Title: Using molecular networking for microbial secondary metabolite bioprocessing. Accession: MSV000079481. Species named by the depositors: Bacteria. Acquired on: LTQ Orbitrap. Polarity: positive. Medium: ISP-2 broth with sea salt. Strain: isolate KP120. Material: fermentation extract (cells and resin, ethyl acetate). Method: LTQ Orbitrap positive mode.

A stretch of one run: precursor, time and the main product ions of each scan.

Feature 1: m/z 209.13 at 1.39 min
135.0232 = 3; 145.0076 = 3; 151.0959 = 3; 152.0993 = 3; 163.0179 = 100; 173.0385 = 10; 181.0284 = 30; 181.0967 = 7
184.9691 = 11; 191.0495 = 2; 191.1428 = 3; 199.2535 = 3; 204.0456 = 6; 204.1315 = 14

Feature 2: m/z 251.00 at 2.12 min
98.9844 = 88; 174.9923 = 100; 182.7970 = 3; 193.0029 = 3; 199.2571 = 2; 204.0508 = 3; 204.1360 = 17; 204.2205 = 3
214.9623 = 2; 248.3130 = 2

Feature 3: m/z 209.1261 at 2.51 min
135.1167 = 5; 146.1256 = 6; 151.0962 = 7; 152.0996 = 8; 163.0179 = 39; 164.0707 = 5; 181.0285 = 9; 181.0961 = 9
184.9690 = 100; 191.0908 = 5; 193.1218 = 7; 204.1299 = 38; 204.2137 = 6; 209.1261 = 7

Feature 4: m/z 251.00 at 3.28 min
98.9844 = 70; 174.9923 = 100; 204.0430 = 2; 204.1274 = 16; 204.1368 = 2; 204.2127 = 3

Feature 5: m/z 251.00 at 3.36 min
63.0470 = 3; 98.9841 = 78; 162.8538 = 2; 174.9919 = 100; 204.0456 = 3; 204.1297 = 17; 204.2141 = 4

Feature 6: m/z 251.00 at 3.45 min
98.9842 = 78; 133.1126 = 2; 174.9920 = 100; 204.0457 = 4; 204.1310 = 15; 204.1420 = 2; 204.2163 = 3

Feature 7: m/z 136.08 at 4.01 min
50.9132 = 2; 80.0211 = 2; 89.9662 = 2; 91.0542 = 11; 103.0148 = 2; 119.0490 = 100; 126.8785 = 3

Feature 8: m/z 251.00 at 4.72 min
98.9842 = 75; 119.9924 = 2; 174.9920 = 100; 204.0434 = 4; 204.1280 = 18; 204.2121 = 3

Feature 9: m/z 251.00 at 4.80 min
98.9842 = 72; 168.9008 = 2; 174.9920 = 100; 204.0503 = 3; 204.1338 = 19; 204.2185 = 4

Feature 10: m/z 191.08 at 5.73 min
72.0445 = 5; 79.0921 = 2; 102.0373 = 5; 103.0211 = 4; 110.0598 = 2; 114.0548 = 100; 120.0476 = 11; 131.0637 = 2
132.0476 = 5; 149.0741 = 32; 162.0581 = 5; 173.0742 = 5; 174.0581 = 16; 174.2098 = 2

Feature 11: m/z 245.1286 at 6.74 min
120.0806 = 42; 131.0493 = 2; 161.0293 = 4; 200.1062 = 5; 204.1217 = 10; 204.2064 = 2; 217.0969 = 3; 217.1331 = 100
218.1362 = 10; 226.0863 = 3; 227.0157 = 7; 227.1269 = 2; 228.0651 = 3; 228.1016 = 2

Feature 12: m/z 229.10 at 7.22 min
159.0916 = 5; 183.0915 = 13; 187.0864 = 13; 188.0704 = 3; 201.1017 = 100; 211.0863 = 7

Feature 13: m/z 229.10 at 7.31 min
109.1013 = 2; 155.1066 = 3; 159.0914 = 5; 173.1170 = 2; 183.0915 = 12; 187.0864 = 13; 188.0705 = 2; 201.1019 = 100
204.1242 = 5; 211.0863 = 7

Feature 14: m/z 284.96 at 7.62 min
124.9998 = 14; 160.9764 = 14; 186.9919 = 25; 204.1240 = 5; 222.9684 = 100; 267.1122 = 43; 273.8179 = 6

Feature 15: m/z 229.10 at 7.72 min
109.1012 = 3; 155.1064 = 3; 159.0916 = 5; 173.1170 = 2; 183.0915 = 14; 187.0864 = 13; 188.0705 = 2; 201.1019 = 100
204.1227 = 5; 211.0862 = 7

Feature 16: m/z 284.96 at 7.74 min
98.9842 = 2; 124.9999 = 12; 130.0653 = 5; 160.9764 = 15; 186.9920 = 25; 204.1209 = 5; 222.9685 = 100; 248.9845 = 3
267.1123 = 40; 273.8180 = 6

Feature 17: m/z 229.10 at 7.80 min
155.1064 = 2; 159.0915 = 4; 183.0914 = 13; 187.0863 = 12; 188.0700 = 2; 201.1017 = 100; 204.1239 = 4; 211.0862 = 6

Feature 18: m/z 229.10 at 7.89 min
155.1064 = 2; 159.0914 = 5; 183.0914 = 12; 187.0863 = 13; 188.0704 = 2; 201.1018 = 100; 204.1251 = 5; 211.0863 = 7

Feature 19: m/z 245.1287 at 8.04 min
70.0651 = 4; 120.0807 = 71; 131.0487 = 3; 189.1378 = 2; 200.1065 = 3; 204.1216 = 11; 204.2064 = 2; 217.1331 = 100
218.1365 = 8; 228.1021 = 3

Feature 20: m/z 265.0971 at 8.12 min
188.1068 = 5; 204.1228 = 3; 206.0835 = 64; 207.0839 = 4; 207.0920 = 19; 208.0945 = 3; 219.0914 = 13; 220.0946 = 2
235.0862 = 13; 246.1025 = 3; 247.0861 = 100; 248.0894 = 14; 265.0966 = 3

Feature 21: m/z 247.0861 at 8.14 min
76.0671 = 3; 94.9542 = 4; 102.9505 = 4; 163.1783 = 4; 168.7896 = 4; 185.0704 = 29; 186.1981 = 3; 197.1139 = 4
204.0396 = 4; 204.1246 = 31; 204.2089 = 5; 213.0651 = 14; 219.0913 = 100; 220.0940 = 10

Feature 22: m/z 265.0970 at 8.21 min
188.1067 = 5; 204.1209 = 2; 206.0834 = 66; 207.0831 = 3; 207.0918 = 19; 219.0912 = 13; 235.0861 = 13; 237.1021 = 2
247.0860 = 100; 248.0892 = 13; 265.0967 = 6

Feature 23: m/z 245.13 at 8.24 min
70.0648 = 4; 120.0807 = 72; 121.0840 = 3; 170.1887 = 3; 171.1017 = 5; 199.2559 = 4; 200.1063 = 3; 204.0370 = 3
204.1218 = 22; 204.2074 = 4; 217.1331 = 100; 218.1362 = 9; 227.1276 = 6; 228.1013 = 5

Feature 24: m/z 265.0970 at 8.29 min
188.1068 = 7; 204.1214 = 2; 206.0834 = 67; 207.0833 = 3; 207.0919 = 19; 208.0942 = 2; 219.0914 = 13; 235.0862 = 13
237.1020 = 2; 247.0861 = 100; 248.0893 = 12; 265.0968 = 6

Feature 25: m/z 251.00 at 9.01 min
97.0658 = 2; 98.9841 = 71; 149.9224 = 2; 174.9919 = 100; 199.2503 = 2; 203.0230 = 3; 204.0420 = 5; 204.1260 = 20
204.2101 = 4

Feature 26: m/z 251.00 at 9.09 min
98.9842 = 71; 102.8901 = 2; 174.9920 = 100; 199.2533 = 3; 204.0406 = 4; 204.1242 = 20; 204.2097 = 4

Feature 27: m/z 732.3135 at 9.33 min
204.1270 = 32; 273.0514 = 9; 273.8178 = 14; 397.1533 = 20; 490.1871 = 69; 491.1914 = 14; 544.1969 = 21; 572.1922 = 100
573.1945 = 27; 574.2081 = 15; 590.2023 = 11; 596.2593 = 10; 714.3017 = 59; 715.3074 = 13

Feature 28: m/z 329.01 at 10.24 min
98.9841 = 15; 174.9918 = 34; 176.9888 = 16; 204.1257 = 10; 204.2099 = 2; 250.9997 = 53; 252.0029 = 7; 252.9966 = 100
272.2900 = 2; 273.0504 = 4; 273.8176 = 3

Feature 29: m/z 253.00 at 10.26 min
94.9991 = 4; 98.9842 = 100; 107.0920 = 4; 159.1403 = 5; 174.9921 = 63; 176.8657 = 4; 176.9889 = 60; 183.9729 = 4
197.2370 = 4; 199.2443 = 5; 204.0428 = 8; 204.1274 = 42; 204.2115 = 6; 228.2615 = 4

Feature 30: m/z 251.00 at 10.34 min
56.9852 = 2; 64.9633 = 2; 95.0770 = 2; 98.9841 = 79; 99.0266 = 2; 138.0063 = 2; 142.8394 = 2; 149.8307 = 3
174.9918 = 100; 184.1763 = 2; 204.0421 = 3; 204.1276 = 23; 204.2106 = 4; 221.9911 = 3

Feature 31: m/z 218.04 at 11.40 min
75.0719 = 9; 83.9320 = 9; 97.1287 = 9; 98.9521 = 10; 129.8717 = 10; 159.8283 = 10; 170.9162 = 10; 199.2326 = 17
200.0341 = 89; 204.0378 = 19; 204.1219 = 100; 204.2070 = 16

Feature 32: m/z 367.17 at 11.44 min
180.8619 = 2; 199.2352 = 3; 204.0396 = 3; 204.1239 = 20; 204.2084 = 4; 257.1685 = 3; 264.1056 = 3; 265.0987 = 4
273.8182 = 25; 284.0783 = 4; 302.2224 = 3; 311.1033 = 100; 312.1067 = 12; 337.1553 = 9

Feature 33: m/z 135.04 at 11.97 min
69.0620 = 2; 79.0542 = 30; 95.0491 = 44; 107.0490 = 100; 135.0438 = 27

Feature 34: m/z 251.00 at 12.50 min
85.0274 = 3; 98.9843 = 82; 124.8611 = 3; 152.0685 = 3; 174.9922 = 100; 184.9203 = 3; 193.0041 = 3; 197.8776 = 4
201.0548 = 3; 204.0381 = 3; 204.1225 = 28; 216.8814 = 3; 226.1478 = 3; 241.9135 = 3

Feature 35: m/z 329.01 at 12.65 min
98.9842 = 13; 174.9919 = 32; 176.9888 = 14; 204.0369 = 2; 204.1217 = 11; 250.9997 = 51; 252.0027 = 6; 252.9967 = 100
273.0502 = 3; 273.8170 = 4; 311.2200 = 2

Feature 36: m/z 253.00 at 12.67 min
63.0482 = 5; 64.0408 = 4; 98.9842 = 100; 116.9751 = 4; 120.0546 = 4; 164.1203 = 4; 165.1667 = 4; 174.9920 = 60
176.9891 = 52; 181.8793 = 5; 199.2532 = 7; 204.1213 = 43; 204.9722 = 5

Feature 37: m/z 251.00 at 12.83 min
63.0461 = 4; 71.9927 = 2; 79.9268 = 2; 98.9842 = 73; 114.8731 = 3; 138.9431 = 2; 161.0058 = 3; 174.9919 = 100
179.8203 = 3; 194.1703 = 3; 199.2567 = 3; 204.1222 = 26; 204.2069 = 5; 234.2271 = 3

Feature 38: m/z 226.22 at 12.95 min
84.0808 = 100; 154.2020 = 3; 175.7908 = 3; 182.1537 = 9; 184.9697 = 4; 199.1797 = 4; 199.2521 = 5; 204.0400 = 4
204.1248 = 29; 204.2096 = 6; 207.1374 = 10; 208.0961 = 4; 208.1619 = 15; 209.1634 = 4

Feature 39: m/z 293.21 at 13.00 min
110.0433 = 6; 161.8832 = 5; 199.2515 = 7; 204.0335 = 11; 204.1187 = 51; 204.2031 = 7; 257.1898 = 7; 264.1039 = 10
266.0218 = 8; 266.0381 = 7; 273.8179 = 63; 275.2002 = 100; 279.2753 = 5; 284.0786 = 13

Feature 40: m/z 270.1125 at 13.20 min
210.0910 = 10; 238.0858 = 27; 242.1169 = 100

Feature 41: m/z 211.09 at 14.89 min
86.0965 = 7; 169.0758 = 66; 170.0796 = 6; 182.1173 = 6; 183.0801 = 9; 183.1490 = 43; 185.0707 = 16; 193.0757 = 100
193.1219 = 10; 193.1587 = 14; 194.0790 = 12; 194.1176 = 8; 204.1216 = 25; 211.0862 = 56

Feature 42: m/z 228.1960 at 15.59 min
119.0856 = 3; 151.1482 = 4; 175.1479 = 66; 182.0963 = 36; 182.1539 = 8; 186.9562 = 4; 193.1585 = 100; 199.1807 = 6
204.1242 = 18; 209.1532 = 6; 209.1647 = 4; 210.0912 = 20; 210.1850 = 31; 211.1690 = 66

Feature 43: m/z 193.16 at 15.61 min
57.9841 = 4; 63.0468 = 4; 69.9336 = 5; 70.1028 = 4; 73.9389 = 4; 90.9481 = 5; 147.1171 = 6; 149.0119 = 6
175.1479 = 100

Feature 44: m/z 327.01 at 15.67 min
98.9841 = 8; 174.9919 = 33; 204.1257 = 8; 250.9996 = 100; 273.8181 = 11

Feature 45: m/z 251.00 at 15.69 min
72.0583 = 3; 73.1010 = 3; 82.1157 = 3; 98.9841 = 71; 129.1572 = 3; 156.8236 = 3; 172.8780 = 3; 174.9919 = 100
181.8034 = 3; 188.9534 = 3; 204.0381 = 6; 204.1229 = 25; 204.2076 = 4; 209.9996 = 3

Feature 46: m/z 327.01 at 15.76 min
98.9842 = 7; 174.9920 = 31; 204.1230 = 9; 250.9998 = 100; 273.8180 = 10; 284.0787 = 2

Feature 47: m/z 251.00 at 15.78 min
65.0420 = 3; 86.0807 = 3; 88.0587 = 3; 91.1196 = 3; 98.9842 = 73; 104.9867 = 3; 118.0712 = 3; 121.9418 = 3
174.9921 = 100; 204.0394 = 3; 204.1238 = 28; 204.2080 = 6; 228.8190 = 3

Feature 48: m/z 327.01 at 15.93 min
98.9841 = 8; 174.9919 = 32; 204.1230 = 9; 250.9997 = 100; 273.8181 = 11; 283.1195 = 2

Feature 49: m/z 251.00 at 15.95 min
98.9842 = 84; 130.1741 = 3; 132.0718 = 3; 138.0116 = 3; 140.9299 = 3; 174.9919 = 100; 180.0351 = 3; 204.1218 = 28
226.9216 = 3; 236.0994 = 3; 248.0833 = 3

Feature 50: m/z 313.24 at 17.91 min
144.0808 = 61; 173.1325 = 2; 191.1437 = 2; 204.1215 = 10; 207.1741 = 3; 209.1535 = 8; 227.1642 = 4; 241.1941 = 3
259.2055 = 7; 273.8182 = 11; 277.2159 = 79; 294.1119 = 4; 295.2263 = 100; 296.1276 = 6

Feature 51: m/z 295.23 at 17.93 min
199.2390 = 4; 204.0363 = 3; 204.1202 = 19; 204.2051 = 3; 241.1952 = 6; 252.1614 = 3; 259.2057 = 11; 261.2326 = 2
264.1050 = 3; 266.0490 = 3; 266.1160 = 4; 273.8184 = 25; 277.2161 = 100; 284.0779 = 3

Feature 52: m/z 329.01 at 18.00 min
98.9842 = 16; 174.9920 = 35; 176.9890 = 16; 204.1184 = 3; 250.9999 = 52; 252.0033 = 8; 252.9967 = 100; 273.8179 = 4

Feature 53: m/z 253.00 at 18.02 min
98.9842 = 100; 174.9921 = 64; 175.9952 = 4; 176.9890 = 59; 204.0344 = 2; 204.1187 = 11; 204.2039 = 2

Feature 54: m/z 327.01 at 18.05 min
98.9842 = 10; 174.9919 = 32; 204.1185 = 2; 250.9997 = 100; 273.8182 = 3

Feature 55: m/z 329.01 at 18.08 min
98.9842 = 16; 174.9919 = 36; 176.9889 = 17; 204.1184 = 3; 250.9998 = 56; 252.0032 = 8; 252.9967 = 100; 273.8178 = 4

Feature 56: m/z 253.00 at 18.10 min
98.9841 = 100; 174.9919 = 69; 175.9949 = 3; 176.9889 = 63; 204.1184 = 12; 204.2030 = 2

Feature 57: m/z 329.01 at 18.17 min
98.9841 = 14; 174.9919 = 35; 176.9888 = 17; 204.1205 = 4; 250.9998 = 53; 252.0031 = 8; 252.9966 = 100; 273.8177 = 5

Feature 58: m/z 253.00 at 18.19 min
63.0373 = 2; 98.9841 = 100; 116.9948 = 3; 174.9919 = 62; 175.9952 = 2; 176.9889 = 65; 204.0358 = 3; 204.1205 = 14
204.2056 = 2

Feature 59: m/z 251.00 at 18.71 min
98.9845 = 65; 174.9926 = 100; 193.0030 = 3; 199.2289 = 3; 204.0319 = 4; 204.1168 = 20; 204.2027 = 3; 206.0845 = 3
228.2205 = 2

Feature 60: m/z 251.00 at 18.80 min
57.9464 = 2; 62.0837 = 2; 64.9573 = 3; 69.9081 = 2; 93.0016 = 2; 98.9842 = 78; 145.9967 = 2; 156.8388 = 3
174.9920 = 100; 194.1386 = 2; 204.0321 = 5; 204.1168 = 22; 204.2015 = 4; 226.8642 = 2

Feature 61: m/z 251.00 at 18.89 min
80.9914 = 2; 98.9842 = 79; 104.1353 = 2; 110.0006 = 2; 121.9763 = 2; 123.9656 = 3; 135.1311 = 3; 148.8793 = 2
148.8834 = 2; 174.9921 = 100; 204.0333 = 6; 204.1178 = 25; 204.2031 = 6; 228.8883 = 3

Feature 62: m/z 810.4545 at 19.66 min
273.8186 = 26; 397.1536 = 18; 486.2390 = 10; 568.3276 = 79; 569.3307 = 21; 596.2619 = 19; 622.3381 = 24; 650.3331 = 100
651.3355 = 30; 652.3502 = 19; 668.3440 = 12; 693.4130 = 12; 792.4432 = 71; 793.4490 = 28

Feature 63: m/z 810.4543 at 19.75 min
273.8184 = 31; 397.1531 = 14; 486.2379 = 10; 551.3001 = 11; 568.3275 = 70; 569.3307 = 20; 596.2615 = 11; 622.3387 = 16
650.3326 = 100; 651.3356 = 31; 652.3492 = 15; 668.3421 = 13; 792.4429 = 71; 793.4471 = 22

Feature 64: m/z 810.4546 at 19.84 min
273.8185 = 35; 397.1533 = 20; 486.2375 = 9; 568.3273 = 77; 569.3315 = 21; 596.2630 = 16; 622.3376 = 15; 650.3325 = 100
651.3365 = 30; 652.3480 = 17; 668.3425 = 13; 693.4136 = 11; 792.4430 = 75; 793.4479 = 26

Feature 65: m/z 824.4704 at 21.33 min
273.8184 = 26; 397.1528 = 20; 500.2538 = 9; 582.3430 = 73; 583.3463 = 21; 596.2594 = 15; 636.3544 = 20; 664.3477 = 100
665.3515 = 36; 666.3646 = 17; 682.3567 = 11; 707.4271 = 10; 806.4585 = 78; 807.4621 = 29

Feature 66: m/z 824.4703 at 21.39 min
273.8183 = 23; 397.1536 = 17; 483.2512 = 9; 500.2543 = 10; 582.3431 = 77; 583.3459 = 22; 596.2610 = 16; 636.3530 = 20
664.3483 = 100; 665.3521 = 32; 666.3642 = 19; 682.3583 = 13; 806.4588 = 74; 807.4645 = 30

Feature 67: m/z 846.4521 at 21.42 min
273.8187 = 64; 284.0783 = 12; 321.0497 = 9; 329.3459 = 10; 337.1972 = 14; 364.2065 = 8; 448.2740 = 10; 487.2227 = 41
489.2364 = 9; 503.2155 = 9; 505.2349 = 21; 645.5208 = 12; 704.3407 = 100; 705.3457 = 35

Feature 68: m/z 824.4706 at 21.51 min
273.8186 = 64; 397.1508 = 15; 448.3196 = 13; 582.3438 = 68; 583.3445 = 19; 596.2568 = 14; 636.3505 = 18; 645.5789 = 14
664.3478 = 100; 665.3524 = 34; 666.3651 = 16; 682.3586 = 13; 806.4583 = 76; 807.4623 = 25

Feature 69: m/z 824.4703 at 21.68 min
273.8185 = 19; 397.1533 = 17; 500.2542 = 10; 582.3433 = 71; 583.3463 = 19; 596.2610 = 14; 636.3541 = 19; 664.3483 = 100
665.3521 = 31; 666.3652 = 17; 682.3571 = 11; 707.4278 = 10; 806.4592 = 72; 807.4637 = 31

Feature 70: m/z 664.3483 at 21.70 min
204.0309 = 9; 204.1159 = 53; 204.2012 = 8; 252.1737 = 9; 264.1057 = 11; 273.8185 = 76; 284.0778 = 14; 448.3086 = 11
527.4792 = 9; 565.3164 = 100; 566.3183 = 25; 636.3538 = 89; 637.3568 = 26; 645.5636 = 14

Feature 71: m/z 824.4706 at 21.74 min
273.8185 = 17; 397.1533 = 19; 500.2543 = 10; 582.3430 = 81; 583.3464 = 23; 596.2605 = 16; 636.3542 = 19; 664.3479 = 100
665.3519 = 33; 666.3647 = 19; 682.3583 = 14; 707.4256 = 11; 806.4586 = 76; 807.4604 = 29

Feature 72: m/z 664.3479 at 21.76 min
204.1185 = 63; 204.2031 = 10; 252.1718 = 11; 271.8649 = 10; 272.0513 = 10; 273.0527 = 11; 273.8192 = 19; 284.0799 = 14
448.3044 = 14; 565.3170 = 100; 566.3203 = 21; 636.3546 = 89; 637.3542 = 28; 645.5588 = 16

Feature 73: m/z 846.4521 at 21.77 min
273.8182 = 36; 284.0797 = 8; 329.3568 = 7; 337.1972 = 11; 347.2056 = 7; 364.2068 = 10; 448.2897 = 9; 487.2225 = 37
488.2240 = 8; 489.2381 = 9; 503.2183 = 10; 505.2333 = 19; 704.3401 = 100; 705.3429 = 33

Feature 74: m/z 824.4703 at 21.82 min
273.8186 = 30; 397.1543 = 17; 500.2551 = 9; 582.3439 = 74; 583.3466 = 23; 596.2602 = 13; 636.3549 = 16; 664.3491 = 100
665.3524 = 35; 666.3661 = 18; 682.3575 = 11; 707.4249 = 7; 806.4596 = 79; 807.4623 = 24

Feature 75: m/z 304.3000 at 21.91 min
91.0543 = 3; 130.0652 = 7; 144.0809 = 4; 204.1165 = 3; 212.2370 = 100; 213.2403 = 10; 273.8182 = 4; 285.1381 = 14
286.1422 = 3

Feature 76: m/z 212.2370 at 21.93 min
64.9413 = 5; 65.9448 = 5; 68.0982 = 6; 87.9502 = 6; 88.9665 = 6; 91.0557 = 5; 110.8895 = 5; 154.0126 = 6
154.8607 = 6; 199.2379 = 9; 204.0319 = 8; 204.1172 = 56; 204.2022 = 10; 212.2370 = 100

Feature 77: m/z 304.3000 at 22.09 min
91.0542 = 3; 130.0652 = 10; 144.0810 = 4; 174.0911 = 4; 204.1196 = 7; 212.2371 = 100; 213.2404 = 14; 257.1068 = 3
273.8180 = 8; 285.1381 = 21; 286.1418 = 3; 286.9576 = 2

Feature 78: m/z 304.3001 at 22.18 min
91.0544 = 3; 130.0652 = 6; 144.0809 = 3; 174.0912 = 2; 204.1163 = 8; 212.2371 = 100; 213.2402 = 13; 273.8181 = 10
285.1381 = 12; 286.1426 = 2

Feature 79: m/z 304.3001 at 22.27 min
91.0543 = 4; 130.0654 = 5; 204.1199 = 10; 212.2371 = 100; 213.2404 = 17; 273.8198 = 13; 284.0782 = 2; 285.1382 = 11
286.9575 = 2

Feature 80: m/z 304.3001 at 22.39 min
91.0544 = 2; 130.0646 = 3; 204.1165 = 13; 212.2370 = 100; 213.2403 = 13; 252.1604 = 2; 272.2990 = 2; 272.7530 = 2
272.8338 = 2; 273.0511 = 4; 273.8181 = 5; 284.0778 = 3; 285.1384 = 9; 286.9584 = 5

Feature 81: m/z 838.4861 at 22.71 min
397.1532 = 18; 497.2664 = 8; 579.3331 = 11; 596.2621 = 13; 596.3592 = 74; 597.3627 = 25; 650.3690 = 21; 678.3644 = 100
679.3671 = 33; 680.3819 = 22; 696.3738 = 11; 721.4434 = 10; 820.4741 = 75; 821.4777 = 36

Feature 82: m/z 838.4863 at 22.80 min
273.8185 = 13; 397.1534 = 17; 514.2699 = 10; 596.2607 = 16; 596.3590 = 73; 597.3624 = 22; 650.3694 = 22; 678.3640 = 100
679.3668 = 31; 680.3803 = 20; 696.3732 = 12; 721.4420 = 10; 820.4739 = 74; 821.4763 = 29

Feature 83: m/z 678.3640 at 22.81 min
204.0328 = 6; 204.1172 = 41; 204.2016 = 8; 264.1047 = 6; 273.8186 = 53; 284.0789 = 9; 329.3410 = 8; 441.3118 = 5
448.2718 = 9; 579.3327 = 100; 580.3354 = 24; 645.5076 = 11; 650.3701 = 73; 651.3725 = 26

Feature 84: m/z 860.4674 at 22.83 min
273.8185 = 24; 284.0801 = 5; 320.1942 = 7; 321.0502 = 6; 337.1980 = 12; 364.2084 = 11; 501.2385 = 39; 502.2415 = 10
503.2546 = 12; 517.2321 = 10; 519.2490 = 18; 718.3566 = 100; 719.3596 = 38; 842.4558 = 6

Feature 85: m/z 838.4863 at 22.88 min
273.8183 = 17; 397.1530 = 18; 579.3322 = 10; 596.2609 = 16; 596.3588 = 80; 597.3625 = 24; 650.3690 = 22; 678.3638 = 100
679.3669 = 33; 680.3796 = 19; 696.3736 = 13; 721.4426 = 11; 820.4741 = 75; 821.4762 = 32

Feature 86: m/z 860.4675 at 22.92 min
273.8184 = 31; 321.0505 = 7; 337.1973 = 14; 364.2082 = 13; 448.2566 = 6; 501.2383 = 46; 502.2435 = 9; 503.2534 = 9
517.2319 = 6; 519.2480 = 18; 718.3564 = 100; 719.3582 = 35; 777.3937 = 9; 842.4606 = 7

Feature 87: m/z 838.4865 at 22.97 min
397.1535 = 17; 514.2689 = 12; 579.3313 = 8; 596.2618 = 16; 596.3591 = 77; 597.3623 = 22; 650.3685 = 20; 678.3640 = 100
679.3673 = 30; 680.3796 = 18; 696.3737 = 12; 721.4418 = 8; 820.4740 = 74; 821.4772 = 28

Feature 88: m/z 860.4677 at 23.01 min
273.8182 = 31; 284.0787 = 6; 321.0496 = 6; 337.1978 = 11; 364.2074 = 11; 501.2382 = 44; 502.2404 = 9; 503.2545 = 10
517.2322 = 11; 519.2488 = 19; 645.5084 = 7; 718.3556 = 100; 719.3590 = 35; 842.4583 = 6

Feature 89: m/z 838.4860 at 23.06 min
273.8185 = 30; 397.1530 = 18; 596.2610 = 16; 596.3591 = 78; 597.3625 = 25; 650.3691 = 18; 651.3696 = 10; 678.3638 = 100
679.3670 = 32; 680.3790 = 18; 696.3729 = 13; 721.4455 = 10; 820.4745 = 73; 821.4758 = 30

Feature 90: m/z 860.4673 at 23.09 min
273.8185 = 58; 284.0793 = 13; 337.1968 = 11; 364.2074 = 14; 448.2674 = 11; 501.2380 = 52; 502.2400 = 12; 503.2539 = 10
517.2324 = 10; 519.2484 = 16; 645.5054 = 10; 718.3563 = 100; 719.3591 = 35; 842.4607 = 8

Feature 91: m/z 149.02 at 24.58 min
62.9875 = 8; 63.0476 = 7; 72.0217 = 6; 86.9900 = 6; 121.0284 = 26; 130.8300 = 8; 147.1184 = 6; 149.0233 = 100
